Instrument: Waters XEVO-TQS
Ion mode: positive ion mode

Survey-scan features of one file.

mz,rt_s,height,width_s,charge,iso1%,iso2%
175.194,544,9.4e6,9,-,-,-
151.192,546,1.0e7,7,-,-,-
174.938,547,1.0e7,19,-,-,-
181.915,547,1.0e7,9,-,-,-
69.266,547,1.0e7,6,-,-,-
511.797,547,1.0e7,15,-,-,-
135.255,549,1.0e7,8,-,-,-
673.474,550,1.0e7,8,-,-,-
106.837,553,9.7e6,15,-,-,-
145.048,553,9.6e6,11,-,-,-
179.098,554,1.0e7,23,-,-,-
656.641,555,1.0e7,15,-,-,-
125.142,556,1.0e7,7,-,-,-
175.130,557,1.0e7,7,-,-,-
268.962,557,9.8e6,11,-,-,-
437.359,557,9.5e6,9,-,-,-
85.139,557,9.2e6,8,-,-,-
163.225,559,9.8e6,8,-,-,-
777.866,560,1.0e7,10,-,-,-
778.058,560,1.0e7,22,-,-,-
437.295,561,1.0e7,25,-,-,-
129.942,562,1.0e7,19,-,-,-
777.802,562,9.8e6,9,-,-,-
214.493,562,9.5e6,6,-,-,-
106.901,563,9.7e6,5,-,-,-
90.835,564,1.0e7,13,-,-,-
778.314,564,1.0e7,9,-,-,-
282.339,564,9.5e6,7,-,-,-
174.810,565,1.0e7,14,-,-,-
181.915,565,1.0e7,6,-,-,-
164.889,565,9.5e6,7,-,-,-
153.240,566,1.0e7,17,-,-,-
436.783,567,1.1e7,12,-,-,-
180.634,567,1.0e7,16,-,-,-
165.017,567,9.7e6,12,-,-,-
660.161,568,1.0e7,12,-,-,-
657.601,568,1.0e7,8,-,-,-
585.979,568,9.4e6,18,-,-,-
174.746,569,1.0e7,14,-,-,-
174.938,570,1.0e7,12,-,-,-
91.091,570,9.6e6,8,-,-,-
69.266,571,9.9e6,7,-,-,-
694.788,571,9.8e6,9,-,-,-
282.147,573,1.1e7,5,-,-,-
436.719,573,1.0e7,16,-,-,-
118.678,573,9.8e6,7,-,-,-
181.979,574,1.0e7,6,-,-,-
119.062,578,1.0e7,9,-,-,-
176.794,580,1.0e7,7,-,-,-
175.066,582,1.0e7,5,-,-,-
279.394,584,1.0e7,12,-,-,-
